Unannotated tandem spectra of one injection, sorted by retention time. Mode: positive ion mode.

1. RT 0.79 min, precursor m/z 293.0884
111.021 | 7; 120.024 | 9; 129.030 | 8; 138.027 | 8; 141.032 | 11; 147.031 | 9; 150.034 | 7; 156.037 | 19
162.037 | 11; 163.048 | 8; 171.040 | 29; 193.058 | 21; 202.061 | 100; 203.062 | 7

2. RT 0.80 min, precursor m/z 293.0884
111.021 | 8; 120.025 | 13; 129.034 | 12; 134.025 | 6; 141.032 | 9; 147.031 | 8; 156.036 | 19; 162.041 | 8
171.041 | 17; 175.044 | 8; 184.047 | 6; 193.056 | 18; 202.060 | 100; 221.033 | 7

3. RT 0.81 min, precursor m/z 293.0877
98.979 | 5; 111.018 | 5; 120.024 | 10; 141.028 | 8; 147.028 | 8; 154.040 | 5; 156.036 | 11; 162.036 | 12
163.038 | 7; 171.042 | 14; 184.049 | 6; 193.054 | 16; 202.062 | 100; 221.031 | 6

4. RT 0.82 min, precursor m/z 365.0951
69.031 | 28; 85.029 | 9; 87.043 | 7; 111.045 | 8; 129.054 | 18; 147.064 | 10; 165.080 | 9; 183.088 | 9
184.054 | 10; 185.047 | 28; 194.067 | 6; 203.054 | 100; 265.124 | 8; 365.099 | 45

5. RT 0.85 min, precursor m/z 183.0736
61.030 | 7; 69.034 | 100; 70.040 | 7; 71.049 | 25; 73.026 | 7; 79.056 | 11; 81.034 | 9; 83.048 | 26
85.028 | 35; 87.043 | 13; 104.109 | 22; 111.044 | 8; 123.047 | 7; 136.083 | 7

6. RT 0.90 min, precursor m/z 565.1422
325.070 | 27; 379.079 | 38; 397.094 | 26; 409.091 | 79; 427.101 | 100; 428.099 | 30; 445.112 | 48; 469.118 | 31
493.108 | 31; 499.121 | 35; 511.123 | 69; 529.135 | 95; 530.138 | 26; 547.138 | 37

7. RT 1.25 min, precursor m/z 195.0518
77.038 | 51; 79.053 | 11; 81.032 | 9; 81.072 | 9; 91.055 | 40; 93.072 | 16; 94.073 | 6; 103.054 | 11
105.074 | 12; 106.050 | 6; 120.046 | 6; 121.064 | 100; 131.052 | 10; 149.059 | 22

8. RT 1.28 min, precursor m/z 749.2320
122.090 | 7; 149.061 | 11; 167.073 | 8; 177.051 | 13; 195.065 | 100; 195.181 | 5; 196.074 | 10; 196.131 | 6
213.079 | 71; 214.083 | 13; 325.105 | 6

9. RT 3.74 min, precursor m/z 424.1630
93.068 | 6; 121.069 | 8; 149.062 | 38; 150.059 | 6; 167.071 | 100; 168.073 | 10; 179.118 | 4; 329.130 | 4

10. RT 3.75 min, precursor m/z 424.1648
93.068 | 8; 121.067 | 13; 149.060 | 32; 165.118 | 4; 167.071 | 100; 168.073 | 10

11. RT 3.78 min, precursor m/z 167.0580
67.054 | 6; 77.038 | 100; 79.053 | 10; 81.034 | 9; 81.069 | 6; 91.054 | 77; 92.057 | 6; 93.070 | 59
94.071 | 6; 95.010 | 9; 95.049 | 19; 103.050 | 13; 105.045 | 15; 121.064 | 21

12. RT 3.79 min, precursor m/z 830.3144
167.070 | 100; 227.090 | 5; 329.123 | 79; 330.120 | 23; 424.183 | 39; 425.174 | 6; 425.272 | 14; 426.182 | 5
629.239 | 5

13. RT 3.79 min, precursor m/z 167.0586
77.038 | 100; 78.044 | 8; 79.056 | 12; 81.034 | 20; 81.066 | 4; 91.053 | 81; 92.057 | 5; 93.071 | 38
94.076 | 5; 95.049 | 16; 105.042 | 14; 121.066 | 17; 131.050 | 10

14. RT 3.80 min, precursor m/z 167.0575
77.038 | 100; 78.044 | 8; 79.052 | 16; 81.032 | 16; 81.069 | 8; 91.054 | 65; 92.056 | 7; 93.070 | 40
94.084 | 4; 95.049 | 10; 105.044 | 10; 108.053 | 4; 121.065 | 11; 131.043 | 8

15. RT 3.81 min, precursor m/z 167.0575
67.055 | 6; 77.039 | 100; 78.044 | 10; 81.031 | 11; 81.067 | 7; 91.054 | 66; 92.059 | 8; 93.070 | 65
95.048 | 6; 103.055 | 12; 105.042 | 18; 107.047 | 6; 121.064 | 17; 131.056 | 5

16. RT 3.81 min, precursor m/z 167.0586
77.038 | 100; 78.047 | 10; 79.055 | 6; 81.034 | 8; 81.067 | 9; 91.054 | 62; 92.059 | 9; 93.069 | 49
95.049 | 5; 103.057 | 5; 105.041 | 16; 121.066 | 8; 122.067 | 5; 149.059 | 6

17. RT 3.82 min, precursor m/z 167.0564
77.038 | 100; 78.043 | 9; 79.052 | 8; 81.032 | 13; 81.070 | 12; 91.055 | 68; 92.063 | 5; 93.070 | 57
95.051 | 13; 103.057 | 9; 105.043 | 22; 121.066 | 8; 125.068 | 7; 131.046 | 7

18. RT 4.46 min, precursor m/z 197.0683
67.054 | 4; 77.038 | 6; 79.054 | 22; 81.032 | 4; 81.070 | 100; 91.051 | 8; 103.053 | 9; 105.069 | 40
107.046 | 5; 115.056 | 4; 123.078 | 4; 133.065 | 19; 135.084 | 4; 151.076 | 5

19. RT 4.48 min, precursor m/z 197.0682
67.053 | 6; 77.040 | 5; 79.055 | 25; 81.069 | 100; 82.072 | 4; 91.055 | 7; 95.085 | 6; 103.058 | 7
105.069 | 35; 107.054 | 4; 109.063 | 8; 133.068 | 24; 143.055 | 4; 151.081 | 4

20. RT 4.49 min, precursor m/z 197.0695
67.053 | 4; 77.038 | 5; 79.054 | 12; 81.071 | 100; 82.074 | 10; 91.055 | 5; 93.066 | 6; 95.080 | 5
103.053 | 10; 105.070 | 36; 109.064 | 5; 115.056 | 8; 123.078 | 5; 133.063 | 25

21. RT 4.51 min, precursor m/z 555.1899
133.065 | 9; 134.082 | 5; 151.077 | 34; 161.059 | 16; 162.070 | 5; 169.089 | 17; 170.087 | 4; 179.069 | 74
180.070 | 7; 197.082 | 100; 198.081 | 21

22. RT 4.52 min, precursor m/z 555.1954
133.063 | 12; 135.091 | 4; 151.074 | 39; 152.079 | 10; 161.056 | 19; 162.066 | 4; 169.088 | 11; 170.090 | 8
179.069 | 55; 180.076 | 6; 193.099 | 6; 197.081 | 100; 198.083 | 15; 341.138 | 4

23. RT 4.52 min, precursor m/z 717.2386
133.064 | 3; 151.077 | 10; 161.064 | 3; 169.087 | 9; 179.072 | 34; 179.130 | 2; 180.071 | 3; 197.081 | 100
198.085 | 11; 199.087 | 3; 323.114 | 5; 325.142 | 3; 341.120 | 7; 342.125 | 2

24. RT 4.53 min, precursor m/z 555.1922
81.073 | 4; 109.062 | 5; 133.063 | 6; 137.062 | 4; 151.076 | 39; 152.077 | 7; 161.061 | 16; 169.086 | 26
170.085 | 4; 179.071 | 63; 180.075 | 5; 197.080 | 100; 198.084 | 17; 198.182 | 4

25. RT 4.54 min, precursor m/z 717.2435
125.021 | 3; 133.067 | 3; 151.075 | 6; 161.058 | 5; 163.067 | 2; 169.085 | 9; 179.070 | 27; 180.075 | 4
197.080 | 100; 198.084 | 12; 199.092 | 2; 323.109 | 6; 341.124 | 7; 359.127 | 3

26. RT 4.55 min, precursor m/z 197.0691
79.054 | 25; 81.070 | 100; 82.075 | 5; 91.054 | 8; 93.071 | 6; 95.092 | 6; 103.054 | 9; 105.029 | 6
105.069 | 31; 107.047 | 5; 109.064 | 12; 133.066 | 26; 134.067 | 6; 151.075 | 8

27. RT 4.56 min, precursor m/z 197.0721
77.039 | 5; 79.053 | 20; 81.069 | 100; 82.071 | 7; 91.055 | 3; 93.072 | 4; 95.084 | 4; 105.034 | 7
105.069 | 34; 107.047 | 5; 109.061 | 7; 133.063 | 26; 151.080 | 6; 161.061 | 5

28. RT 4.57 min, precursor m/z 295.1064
81.033 | 100; 93.069 | 26; 95.049 | 16; 95.084 | 44; 97.027 | 41; 99.045 | 15; 105.069 | 17; 109.027 | 16
109.063 | 15; 111.042 | 17; 121.064 | 14; 123.082 | 56; 127.039 | 33; 231.105 | 14

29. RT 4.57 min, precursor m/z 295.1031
67.054 | 14; 81.033 | 100; 93.071 | 19; 95.050 | 16; 95.084 | 33; 97.028 | 25; 109.027 | 22; 111.042 | 17
121.067 | 14; 123.081 | 27; 127.037 | 27; 151.078 | 14; 161.057 | 13; 185.093 | 16

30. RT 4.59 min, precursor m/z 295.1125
77.039 | 10; 81.033 | 100; 93.070 | 16; 95.084 | 32; 97.029 | 39; 99.042 | 13; 105.072 | 14; 109.062 | 10
111.044 | 19; 121.063 | 14; 123.080 | 54; 127.038 | 48; 151.076 | 10; 231.097 | 15

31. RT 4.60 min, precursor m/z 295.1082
67.051 | 15; 81.034 | 100; 93.069 | 15; 95.050 | 13; 95.086 | 31; 97.029 | 23; 105.069 | 12; 109.027 | 22
109.065 | 21; 111.045 | 22; 123.080 | 50; 127.037 | 33; 157.098 | 13; 185.098 | 16

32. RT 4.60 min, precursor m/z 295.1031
81.033 | 100; 81.069 | 13; 93.069 | 16; 95.050 | 17; 95.085 | 48; 97.030 | 24; 99.045 | 14; 105.069 | 17
111.046 | 13; 123.082 | 36; 127.040 | 45; 151.074 | 19; 157.103 | 17; 185.094 | 17

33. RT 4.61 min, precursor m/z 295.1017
81.033 | 100; 91.053 | 9; 93.068 | 16; 95.048 | 14; 95.087 | 33; 97.029 | 26; 99.041 | 9; 109.027 | 9
111.047 | 14; 123.080 | 48; 127.040 | 24; 133.062 | 9; 137.058 | 10; 151.078 | 21

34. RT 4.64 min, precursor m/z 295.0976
81.034 | 100; 93.069 | 21; 95.050 | 10; 95.087 | 31; 97.029 | 18; 99.043 | 16; 109.024 | 10; 111.041 | 15
121.063 | 11; 123.080 | 67; 127.039 | 26; 137.057 | 20; 145.062 | 12; 151.076 | 14

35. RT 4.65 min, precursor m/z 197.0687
67.051 | 6; 77.038 | 11; 79.053 | 32; 81.069 | 100; 95.049 | 6; 98.071 | 6; 103.056 | 17; 105.036 | 14
105.070 | 57; 106.036 | 6; 106.071 | 10; 109.063 | 6; 115.059 | 7; 133.066 | 55

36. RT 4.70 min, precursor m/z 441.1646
97.031 | 8; 119.083 | 9; 149.069 | 11; 163.075 | 24; 164.087 | 17; 169.100 | 13; 197.097 | 9; 215.114 | 23
243.102 | 25; 244.096 | 11; 261.113 | 100; 262.116 | 27; 279.116 | 19; 279.152 | 10

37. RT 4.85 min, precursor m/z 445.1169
141.014 | 4; 145.026 | 13; 146.030 | 3; 177.056 | 100; 178.059 | 13; 353.071 | 4; 442.300 | 3

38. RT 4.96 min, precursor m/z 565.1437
379.081 | 38; 409.095 | 82; 427.100 | 100; 428.100 | 26; 445.109 | 31; 457.113 | 36; 469.114 | 28; 481.114 | 40
493.114 | 30; 499.128 | 28; 511.120 | 61; 512.126 | 25; 529.135 | 47; 547.144 | 38

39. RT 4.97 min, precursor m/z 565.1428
379.081 | 33; 397.088 | 29; 409.091 | 82; 427.104 | 100; 428.107 | 31; 445.108 | 29; 457.110 | 40; 469.113 | 41
481.102 | 33; 499.120 | 32; 511.119 | 81; 512.131 | 32; 529.139 | 64; 547.144 | 51

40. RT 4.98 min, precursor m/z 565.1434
325.071 | 31; 379.080 | 34; 391.086 | 31; 409.090 | 92; 427.102 | 100; 445.110 | 64; 451.105 | 31; 457.119 | 38
469.111 | 40; 481.110 | 32; 499.124 | 60; 511.122 | 95; 529.133 | 82; 547.139 | 61

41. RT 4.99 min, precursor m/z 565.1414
379.081 | 43; 397.090 | 27; 409.092 | 69; 427.102 | 100; 428.111 | 27; 445.114 | 34; 457.106 | 34; 469.112 | 35
481.107 | 32; 493.112 | 28; 499.124 | 31; 511.123 | 63; 529.131 | 67; 547.140 | 55

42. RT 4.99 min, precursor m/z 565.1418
379.081 | 43; 397.096 | 30; 409.092 | 79; 427.101 | 100; 445.117 | 37; 457.109 | 43; 469.110 | 42; 481.110 | 43
493.111 | 41; 499.126 | 50; 511.123 | 79; 512.123 | 31; 529.134 | 63; 547.143 | 62

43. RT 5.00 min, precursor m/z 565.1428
379.077 | 37; 409.094 | 78; 427.104 | 100; 428.105 | 26; 445.112 | 30; 457.107 | 33; 469.114 | 28; 481.117 | 29
493.108 | 26; 499.121 | 42; 511.125 | 69; 512.123 | 26; 529.134 | 67; 547.143 | 53

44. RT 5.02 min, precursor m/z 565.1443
379.086 | 32; 409.092 | 100; 427.103 | 100; 428.106 | 25; 445.110 | 26; 457.106 | 29; 469.117 | 21; 481.113 | 32
493.111 | 28; 499.120 | 38; 511.124 | 57; 512.129 | 24; 529.132 | 74; 547.139 | 37

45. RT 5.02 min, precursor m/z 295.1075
67.057 | 7; 70.064 | 29; 71.067 | 9; 81.031 | 23; 84.085 | 7; 95.083 | 10; 97.027 | 29; 105.067 | 7
107.087 | 7; 111.047 | 10; 123.077 | 17; 127.036 | 8; 178.160 | 100; 179.159 | 8

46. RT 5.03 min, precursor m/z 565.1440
379.078 | 34; 409.094 | 82; 410.092 | 22; 427.101 | 100; 428.110 | 26; 445.115 | 31; 457.110 | 25; 469.110 | 22
481.113 | 33; 493.109 | 24; 499.122 | 43; 511.124 | 63; 529.134 | 67; 547.151 | 50

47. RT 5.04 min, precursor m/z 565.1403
325.069 | 20; 379.092 | 27; 409.093 | 87; 410.090 | 26; 427.097 | 100; 428.105 | 25; 445.111 | 24; 481.114 | 31
493.115 | 19; 499.123 | 26; 511.127 | 69; 512.125 | 27; 529.132 | 79; 547.145 | 38

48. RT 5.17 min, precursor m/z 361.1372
81.069 | 5; 93.071 | 10; 95.098 | 5; 117.069 | 5; 135.083 | 23; 137.097 | 12; 151.094 | 8; 153.095 | 8
163.074 | 46; 164.081 | 9; 181.086 | 100; 182.092 | 11; 199.097 | 38; 200.102 | 7

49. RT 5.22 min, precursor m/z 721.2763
137.101 | 2; 145.049 | 2; 163.069 | 3; 181.087 | 49; 182.087 | 5; 199.097 | 100; 200.101 | 19; 201.098 | 2
325.133 | 10; 326.147 | 3; 343.139 | 12; 361.141 | 3; 505.201 | 2; 523.203 | 2

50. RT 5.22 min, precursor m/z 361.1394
81.068 | 3; 93.071 | 8; 111.081 | 12; 119.093 | 3; 135.082 | 17; 137.094 | 15; 153.093 | 18; 163.074 | 42
164.079 | 6; 169.085 | 3; 181.086 | 100; 182.094 | 8; 199.099 | 41; 200.104 | 6

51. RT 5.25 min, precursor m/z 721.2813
101.038 | 2; 163.077 | 5; 181.088 | 44; 182.088 | 8; 199.097 | 100; 200.102 | 9; 309.145 | 2; 325.134 | 13
343.146 | 16; 361.153 | 6; 505.195 | 3; 523.200 | 3

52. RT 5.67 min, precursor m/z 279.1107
91.055 | 26; 97.028 | 100; 105.070 | 30; 107.085 | 26; 118.077 | 29; 119.085 | 50; 121.065 | 29; 135.080 | 29
145.066 | 38; 146.073 | 94; 163.075 | 32; 164.082 | 34; 169.100 | 72; 197.096 | 53

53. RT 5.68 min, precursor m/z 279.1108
97.029 | 94; 105.070 | 39; 117.071 | 24; 118.078 | 35; 119.085 | 47; 121.065 | 24; 135.081 | 27; 145.064 | 37
146.073 | 100; 163.075 | 36; 164.082 | 31; 169.100 | 67; 197.097 | 51; 215.106 | 25

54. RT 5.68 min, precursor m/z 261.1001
91.055 | 40; 97.028 | 33; 105.070 | 40; 117.069 | 34; 118.076 | 47; 119.085 | 54; 121.067 | 17; 145.065 | 42
146.072 | 100; 147.077 | 16; 149.061 | 18; 154.076 | 19; 169.101 | 33; 197.095 | 26

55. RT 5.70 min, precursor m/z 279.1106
97.028 | 97; 105.070 | 46; 117.071 | 31; 118.078 | 32; 119.086 | 53; 121.064 | 26; 135.080 | 29; 145.065 | 38
146.072 | 100; 163.076 | 34; 164.084 | 32; 169.101 | 67; 197.096 | 60; 225.091 | 25

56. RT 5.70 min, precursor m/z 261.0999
91.053 | 33; 97.028 | 33; 105.070 | 41; 117.070 | 35; 118.077 | 49; 119.086 | 63; 121.064 | 21; 145.065 | 35
146.073 | 100; 147.078 | 18; 149.060 | 18; 164.080 | 24; 169.099 | 46; 197.095 | 19

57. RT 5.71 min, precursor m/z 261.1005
91.054 | 29; 97.028 | 36; 105.069 | 41; 117.069 | 53; 118.077 | 52; 119.086 | 75; 121.065 | 24; 145.063 | 40
146.072 | 100; 147.079 | 26; 154.075 | 26; 164.083 | 23; 169.101 | 58; 197.098 | 33

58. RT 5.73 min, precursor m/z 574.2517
243.103 | 2; 261.112 | 38; 262.116 | 7; 279.122 | 100; 280.126 | 18; 281.132 | 2; 296.146 | 7

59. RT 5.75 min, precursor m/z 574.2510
243.103 | 1; 261.111 | 44; 262.112 | 6; 263.118 | 1; 279.123 | 100; 280.127 | 15; 281.127 | 2; 296.150 | 6
297.154 | 1

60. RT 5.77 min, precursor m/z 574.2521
243.098 | 2; 261.111 | 43; 262.116 | 6; 263.110 | 1; 279.122 | 100; 280.128 | 14; 281.128 | 2; 296.149 | 7
297.150 | 2

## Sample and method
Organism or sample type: Eremophila gibbifolia
Mass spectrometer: micrOTOF-Q II
Study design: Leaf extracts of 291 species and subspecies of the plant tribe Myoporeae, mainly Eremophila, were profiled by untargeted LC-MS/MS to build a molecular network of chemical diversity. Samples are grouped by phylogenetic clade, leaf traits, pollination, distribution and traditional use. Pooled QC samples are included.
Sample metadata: material: leaf extract; phylogenetic clade: ag; setting: southeastern temperate
Data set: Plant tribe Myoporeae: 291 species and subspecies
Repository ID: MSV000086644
